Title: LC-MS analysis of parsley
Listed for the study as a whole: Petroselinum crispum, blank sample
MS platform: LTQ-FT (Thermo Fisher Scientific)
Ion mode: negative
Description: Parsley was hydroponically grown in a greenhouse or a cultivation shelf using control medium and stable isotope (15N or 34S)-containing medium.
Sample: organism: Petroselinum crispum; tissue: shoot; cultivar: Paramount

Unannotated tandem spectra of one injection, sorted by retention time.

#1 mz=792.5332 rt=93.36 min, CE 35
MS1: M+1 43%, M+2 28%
mass/charge: 742.4131,774.0976,772.9070,732.5001,660.4266,775.0632,249.1039
Rel. Int.: 1000,22,15,11,11,10,10

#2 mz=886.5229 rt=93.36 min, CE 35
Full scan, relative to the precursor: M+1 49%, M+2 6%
mass/charge: 802.4594,648.2635,825.7809,840.3915,798.8893,751.2211,856.7618,742.5521,812.4226,866.9822,719.3876,555.7371,645.9567,868.5945,755.3842,447.0916,827.9997,684.7932
Rel. Int.: 1000,942,614,557,552,521,481,475,427,399,355,292,275,275,255,253,208,161

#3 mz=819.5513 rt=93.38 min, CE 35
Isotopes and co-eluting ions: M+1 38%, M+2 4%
mass/charge: 563.4424,539.2510,742.3003,307.3646,279.1773,690.7361,727.8046,783.8986,759.2108,743.1187,760.0776,548.3975,540.4406,657.2737,564.6012,798.9489,537.5001,771.3915
Rel. Int.: 1000,954,914,295,226,206,181,149,145,142,136,133,128,125,122,115,106,105

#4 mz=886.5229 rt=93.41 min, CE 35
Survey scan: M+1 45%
mass/charge: 802.1921,840.4903,743.5170,796.6901,738.4795,828.7435,495.2322,343.1308,858.3853,599.9783,747.3384,867.9988,752.3127,826.6380,801.3310,686.2653,346.3098,850.2297
Rel. Int.: 1000,647,608,594,542,462,341,338,331,299,284,272,245,233,218,205,197,178

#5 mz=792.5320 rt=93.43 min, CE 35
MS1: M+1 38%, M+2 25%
mass/charge: 743.4250,537.3234,538.4967,255.1470,733.0375,461.8440,523.4570,467.3348,775.3373,709.2648,363.6869,595.6349,535.0601,717.5770,327.4022,697.5926,486.5844,749.4145
Rel. Int.: 1000,42,26,22,17,16,15,15,14,14,14,14,13,13,12,12,10,10

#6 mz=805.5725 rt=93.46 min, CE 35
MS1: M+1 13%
mass/charge: 745.5144,744.5931,743.3730,759.3438,553.4623,391.3005,549.4647,297.2454,280.3177,255.2248,787.5073,241.1675,250.9889
Rel. Int.: 1000,343,69,38,24,18,18,16,15,14,13,11,10

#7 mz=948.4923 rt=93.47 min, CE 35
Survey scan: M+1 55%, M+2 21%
mass/charge: 619.9619,930.2776,886.0568,928.0000,941.9631,737.4775,517.5958,516.9707,753.8213
Rel. Int.: 1000,952,750,730,633,582,426,400,280

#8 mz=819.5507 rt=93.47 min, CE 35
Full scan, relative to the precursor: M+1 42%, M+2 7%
mass/charge: 539.3801,742.6805,563.4026,540.3121,565.8122,415.2540,759.1308,801.5078,255.0292,538.1564,537.4981,277.0755,279.2330,742.0688,471.2783,671.1993,564.2679,486.0565
Rel. Int.: 1000,717,471,182,172,128,125,120,120,108,104,99,99,91,90,89,81,69

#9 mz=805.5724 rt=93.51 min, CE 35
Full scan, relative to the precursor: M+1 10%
mass/charge: 745.5045,744.6573,743.6660,759.4693,391.3049,553.3785,786.7237,549.5786
Rel. Int.: 1000,254,91,43,34,23,13,12

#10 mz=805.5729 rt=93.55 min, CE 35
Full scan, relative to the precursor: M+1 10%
mass/charge: 745.5245,744.4966,743.5197,759.3226,553.5186
Rel. Int.: 1000,214,99,41,32

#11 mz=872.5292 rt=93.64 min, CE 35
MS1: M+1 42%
mass/charge: 812.5168,826.3471,828.6100,827.1203,767.3300,854.5078
Rel. Int.: 1000,498,20,15,13,11

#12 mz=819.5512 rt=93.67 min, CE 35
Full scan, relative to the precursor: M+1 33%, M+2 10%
mass/charge: 539.3598,563.3403,742.4194,759.7662,801.5964,540.4961,537.6429,535.6023,727.2903,279.0588,558.5833,783.8757,344.8361,439.8788,426.7988,629.9674,353.0947,537.0051
Rel. Int.: 1000,561,467,200,200,183,163,156,128,107,105,96,85,78,76,69,67,60

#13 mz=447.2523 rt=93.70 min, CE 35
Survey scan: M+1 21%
mass/charge: 279.2676
Rel. Int.: 1000

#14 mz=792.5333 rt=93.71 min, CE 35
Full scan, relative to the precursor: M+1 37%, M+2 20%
mass/charge: 742.4742,732.2622,253.0162,746.6415,774.4147,364.1170
Rel. Int.: 1000,17,14,14,11,11

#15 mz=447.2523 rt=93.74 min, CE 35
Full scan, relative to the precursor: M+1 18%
mass/charge: 279.2370,185.0588
Rel. Int.: 1000,12

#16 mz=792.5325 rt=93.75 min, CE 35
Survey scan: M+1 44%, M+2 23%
mass/charge: 742.4620,495.5682,675.8349,663.9972,746.8273,341.2384,747.6993,474.2188,537.6889
Rel. Int.: 1000,25,18,16,13,13,12,12,10

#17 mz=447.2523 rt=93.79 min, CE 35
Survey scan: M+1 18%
mass/charge: 279.2333,185.0814
Rel. Int.: 1000,11

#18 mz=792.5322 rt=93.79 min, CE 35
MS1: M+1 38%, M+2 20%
mass/charge: 742.4438,279.3278,732.6961,771.9496,537.5213,773.4389,563.2307
Rel. Int.: 1000,24,22,16,12,11,11

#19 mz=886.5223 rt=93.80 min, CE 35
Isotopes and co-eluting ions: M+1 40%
mass/charge: 797.3876,742.2907,762.8312,802.3385,359.3353,696.7376,423.3364,869.0495,556.1058,824.3365,743.4728,799.4363
Rel. Int.: 1000,858,766,646,443,406,233,232,214,214,214,195

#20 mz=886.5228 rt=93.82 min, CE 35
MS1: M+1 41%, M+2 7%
mass/charge: 826.0038,743.2300,319.2803,868.1385,667.1331,797.9293,742.4650,802.3925,799.9227,279.2460,812.4896
Rel. Int.: 1000,528,512,509,482,433,350,327,227,212,196

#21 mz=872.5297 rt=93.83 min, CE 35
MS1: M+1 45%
mass/charge: 813.3447,827.4424,829.0521,768.2601,336.7014,769.4033,742.9532,529.4816
Rel. Int.: 1000,452,72,40,16,15,13,10

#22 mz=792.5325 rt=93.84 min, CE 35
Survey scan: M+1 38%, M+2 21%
mass/charge: 743.4492,447.5438,733.5473,537.3616,756.9876,709.4389,555.4094,279.2011
Rel. Int.: 1000,18,15,14,12,12,12,11

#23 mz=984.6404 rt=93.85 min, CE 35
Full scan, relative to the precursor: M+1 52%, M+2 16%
mass/charge: 742.9501,860.1243,940.0564,578.3842,940.9706,900.2522,836.8497
Rel. Int.: 1000,791,286,262,243,243,194

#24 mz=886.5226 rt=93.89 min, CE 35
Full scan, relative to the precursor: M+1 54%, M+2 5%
mass/charge: 802.1186,743.6595,792.8257,742.4355,840.5972,470.7025,851.7400,865.9564,846.1611,824.3050,524.4295,710.7870,571.4296,868.7977,624.5042,867.2805,826.4238,794.4874
Rel. Int.: 1000,732,443,420,390,365,286,244,217,195,174,165,155,153,145,135,115,106

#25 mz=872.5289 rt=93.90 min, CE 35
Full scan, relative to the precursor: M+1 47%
mass/charge: 813.4432,827.2841,812.2881,827.9085,768.2692,721.5936,814.3853,828.9506,769.2589,564.0476,806.9114,805.4140,397.3555,408.0565,815.6378,742.4876,855.9200,617.5150
Rel. Int.: 1000,844,49,48,46,43,27,27,25,22,18,17,16,16,16,16,15,12

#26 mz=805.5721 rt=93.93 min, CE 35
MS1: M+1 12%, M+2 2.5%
mass/charge: 745.4846,744.4109,743.4026,553.2448,759.3796,281.3351,742.5087,571.5274,760.6196,776.8720,595.3652
Rel. Int.: 1000,257,71,30,19,15,14,12,11,10,10

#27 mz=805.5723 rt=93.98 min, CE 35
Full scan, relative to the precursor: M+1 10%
mass/charge: 745.4819,744.6696,759.3550,743.6484,297.0030,787.4926,553.4334,777.2112
Rel. Int.: 1000,301,170,140,23,22,21,19

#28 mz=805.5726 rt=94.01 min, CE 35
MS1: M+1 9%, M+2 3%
mass/charge: 745.4887,744.6399,743.4229,759.5338,255.2809,251.2392,553.3984,391.1802,787.5690,785.9865
Rel. Int.: 1000,357,94,37,27,24,17,16,13,12

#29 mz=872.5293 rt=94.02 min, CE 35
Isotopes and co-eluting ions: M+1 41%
mass/charge: 812.4267,826.3616,768.3216,813.1829,828.3357,811.4063
Rel. Int.: 1000,555,20,18,16,15

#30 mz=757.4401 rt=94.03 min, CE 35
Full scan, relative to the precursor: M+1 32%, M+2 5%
mass/charge: 679.2304,739.2086,279.2365,711.5357,632.9926,657.3889,693.3425,521.1964,463.0103,709.1407,710.2965,269.2226,689.3336,729.1011,503.2946,447.3265,713.5661,285.1985
Rel. Int.: 1000,190,178,137,110,105,92,80,79,74,73,61,60,58,55,52,48,48

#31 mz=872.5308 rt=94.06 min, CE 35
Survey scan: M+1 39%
mass/charge: 812.5049,826.5001,811.8995,825.8831,742.9383,854.4065,707.5631
Rel. Int.: 1000,615,103,71,22,19,10

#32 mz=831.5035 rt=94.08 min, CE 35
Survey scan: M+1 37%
mass/charge: 553.3826,255.3152,391.2595,571.4191,297.0478,575.2515,241.0888,413.3279,277.2227,551.5266,593.2430,253.1216,561.2014,547.1398,811.2148,770.3592,795.7319,771.6057
Rel. Int.: 1000,508,404,318,236,181,120,104,92,88,63,58,52,51,47,44,40,36

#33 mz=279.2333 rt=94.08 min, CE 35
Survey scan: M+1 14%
mass/charge: 261.3291,279.2298,235.1605,259.2402,243.2807,233.0811,209.1994,82.9809,250.9035,237.1052,161.0187,260.0983,275.2241,177.2079,228.9108
Rel. Int.: 1000,51,51,48,43,34,25,22,16,15,15,15,15,12,11

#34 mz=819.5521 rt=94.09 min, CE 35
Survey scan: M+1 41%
mass/charge: 742.4055,539.1348,773.5226,721.5450,563.3813,537.2341,727.6827,307.3349,540.2374,801.5856,445.1863,534.0382,629.3316,679.1501,557.2143,759.5208,803.0742,685.4554
Rel. Int.: 1000,878,437,385,318,316,282,212,203,198,171,156,153,152,151,147,120,110

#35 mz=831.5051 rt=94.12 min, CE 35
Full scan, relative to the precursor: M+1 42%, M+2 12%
mass/charge: 553.3526,391.3339,571.4184,255.2963,241.0394,277.3158,575.3945,771.4307,551.5276,297.0381,569.3422,631.9731,787.4896,813.5243,593.3702,409.1758,431.1243,415.2112
Rel. Int.: 1000,503,398,379,231,182,131,97,93,89,74,67,57,54,45,42,42,37

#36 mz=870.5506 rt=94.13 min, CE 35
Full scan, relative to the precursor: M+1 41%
mass/charge: 850.0532,595.7338,658.0007,599.2722,852.2678,783.3691,820.7630,493.1115,594.2105,380.2351,383.0109,363.0450
Rel. Int.: 1000,707,365,357,329,298,285,270,225,211,196,167

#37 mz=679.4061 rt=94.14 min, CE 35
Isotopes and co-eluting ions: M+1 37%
mass/charge: 211.2162,249.2478,447.3282,429.3470,635.2146,661.5774,253.1244,633.0922,485.1154,415.4435,617.1122,614.8110,425.3574,442.8783,565.0922,593.1168,428.7451,607.9391
Rel. Int.: 1000,665,337,310,209,195,110,106,100,81,77,63,51,45,40,39,34,29

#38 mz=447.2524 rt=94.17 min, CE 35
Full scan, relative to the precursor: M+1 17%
mass/charge: 279.2657,211.2315
Rel. Int.: 1000,16

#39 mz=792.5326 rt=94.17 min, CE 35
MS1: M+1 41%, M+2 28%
mass/charge: 742.5035,578.4913,290.1179,660.1886,755.8583
Rel. Int.: 1000,13,11,11,11

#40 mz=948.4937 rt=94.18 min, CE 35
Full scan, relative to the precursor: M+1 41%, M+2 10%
mass/charge: 661.3619,497.2020,859.1134,848.4329,511.3509,899.9177,929.7747,805.3840
Rel. Int.: 1000,468,465,413,266,250,211,173

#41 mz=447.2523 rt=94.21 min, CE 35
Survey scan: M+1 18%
mass/charge: 279.2595,185.0173,211.1137
Rel. Int.: 1000,14,13

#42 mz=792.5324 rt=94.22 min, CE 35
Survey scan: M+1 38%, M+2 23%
mass/charge: 742.5100,772.0580,774.4217,732.5051
Rel. Int.: 1000,14,11,11

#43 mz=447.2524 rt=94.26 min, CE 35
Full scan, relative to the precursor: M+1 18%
mass/charge: 279.2360,211.1564,185.0095
Rel. Int.: 1000,15,11

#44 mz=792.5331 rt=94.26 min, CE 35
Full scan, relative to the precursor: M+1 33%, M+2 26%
mass/charge: 742.4099,745.7758
Rel. Int.: 1000,11

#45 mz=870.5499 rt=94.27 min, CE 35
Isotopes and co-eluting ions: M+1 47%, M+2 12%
mass/charge: 558.2427,628.4711,826.7292,840.7614,830.0789,638.3380,807.4692,802.1426,455.0942,564.0231,832.0626,824.3666,852.2922,814.3481,853.0535
Rel. Int.: 1000,826,706,633,603,583,557,507,432,330,309,309,308,260,233

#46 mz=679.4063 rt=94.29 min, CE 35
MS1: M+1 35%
mass/charge: 211.2460,429.2462,447.2680,249.2335,661.2208,619.3856,485.0406,635.3746,661.8804,252.9819,634.7419,557.4387,415.4602,617.1331,599.3672,417.3121,392.8807,632.8396
Rel. Int.: 1000,828,793,777,155,148,145,141,111,86,86,76,74,72,67,61,51,46

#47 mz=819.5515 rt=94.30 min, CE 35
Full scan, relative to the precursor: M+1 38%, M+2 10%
mass/charge: 539.3873,563.4711,742.5613,801.6447,671.4827,721.5729,540.5602,241.1989,279.2491,697.0350,307.2154,727.8271,557.6050,697.9566,627.4913,765.4550,427.3817,759.5551
Rel. Int.: 1000,542,491,253,211,175,150,137,102,99,98,77,56,55,53,53,50,42

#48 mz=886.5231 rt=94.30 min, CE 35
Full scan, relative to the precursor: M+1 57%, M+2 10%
mass/charge: 308.8676,742.5741,654.9602,744.6010,504.2319,712.3126,870.4010,746.7748,866.1666,741.6143,743.5975,776.5751,842.7087
Rel. Int.: 1000,987,656,549,484,427,398,398,292,290,290,275,264

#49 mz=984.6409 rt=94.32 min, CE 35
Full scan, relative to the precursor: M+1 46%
mass/charge: 654.6056,808.3824,499.1882,904.7161
Rel. Int.: 1000,597,326,280

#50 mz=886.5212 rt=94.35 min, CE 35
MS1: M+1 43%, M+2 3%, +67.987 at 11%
mass/charge: 802.0328,808.2352,623.2148,742.6424,556.1313,718.0269,555.4126
Rel. Int.: 1000,422,407,378,214,155,125

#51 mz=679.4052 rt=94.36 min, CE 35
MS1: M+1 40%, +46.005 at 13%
mass/charge: 211.1738,249.1937,447.2129,429.2962,635.3023,415.5074,485.3456,661.6664,593.0215,633.1457,615.2361,617.6870,253.2527,551.2815,394.8710,425.4017,443.4709,660.4785
Rel. Int.: 1000,720,604,519,262,135,112,112,105,86,78,70,60,57,54,51,45,43

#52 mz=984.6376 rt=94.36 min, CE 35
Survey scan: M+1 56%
mass/charge: 966.8702,919.7562,901.0857,620.4918,482.2786,964.3435,886.5452,756.3331
Rel. Int.: 1000,941,725,688,617,440,439,298

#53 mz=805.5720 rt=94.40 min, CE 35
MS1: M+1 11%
mass/charge: 745.4812,744.6836,743.4907,553.1092,759.6229,255.2273,391.3110
Rel. Int.: 1000,375,151,39,31,23,15

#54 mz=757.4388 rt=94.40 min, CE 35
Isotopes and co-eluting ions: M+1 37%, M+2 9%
mass/charge: 679.2204,521.2543,279.3058,427.3212,535.8164,643.3864,720.5461,710.8840,696.9044,280.3298,480.2516,697.7986,428.9848,611.3775,337.1180,689.3962,738.1201,614.3880
Rel. Int.: 1000,234,216,167,133,115,113,110,94,80,75,72,67,67,67,67,65,62

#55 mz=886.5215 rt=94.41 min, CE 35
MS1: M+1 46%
mass/charge: 798.6256,630.0004,802.1732,356.2538,810.1647,744.4781,409.3152,868.4437,485.9487,840.5622,605.0062,858.7288,850.1089,453.3964,563.3754,742.3145,743.6021,775.2570
Rel. Int.: 1000,881,625,434,330,317,251,236,210,202,200,186,172,171,158,148,136,135

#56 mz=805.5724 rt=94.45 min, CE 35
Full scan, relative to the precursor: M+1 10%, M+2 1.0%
mass/charge: 745.4727,744.6910,743.5227,759.1462,553.4564,746.1458,280.7577,391.2918,569.3917,727.6200
Rel. Int.: 1000,474,88,49,26,25,19,17,12,10

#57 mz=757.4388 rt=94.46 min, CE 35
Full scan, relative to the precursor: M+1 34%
mass/charge: 679.3837,279.2350,249.1537,711.5577,735.2156,721.6330,710.3060,573.5557,293.2480,689.4984,387.7049,463.5613,724.2233,626.7115,712.9312,325.2069,269.3189,339.3306
Rel. Int.: 1000,178,143,126,113,111,109,102,100,99,73,72,71,68,67,64,62,60

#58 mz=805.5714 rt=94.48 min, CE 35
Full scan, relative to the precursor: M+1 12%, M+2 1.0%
mass/charge: 745.5897,744.7339,743.8309,759.5833,280.3116,553.4410,742.2780,549.6148,279.1704,387.3635
Rel. Int.: 1000,364,157,37,28,25,19,16,12,11

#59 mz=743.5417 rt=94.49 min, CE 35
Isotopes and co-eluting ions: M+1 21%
mass/charge: 279.2577,507.4252,480.3693,481.3940,256.2749,277.3106,486.2230,462.4218,505.4117,413.1965,412.3458,483.4211,504.4629
Rel. Int.: 1000,257,145,41,38,16,13,12,12,12,11,11,10

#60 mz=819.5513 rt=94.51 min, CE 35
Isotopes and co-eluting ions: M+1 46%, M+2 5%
mass/charge: 563.3766,742.4100,539.3096,537.3703,745.6135,801.5104,241.2860,759.2635,798.7885,538.3182,775.4793,757.5938,727.8928,723.5624,759.9445,784.8563,773.0981,564.7296
Rel. Int.: 1000,957,798,500,438,357,320,318,285,213,206,180,159,151,151,124,120,116
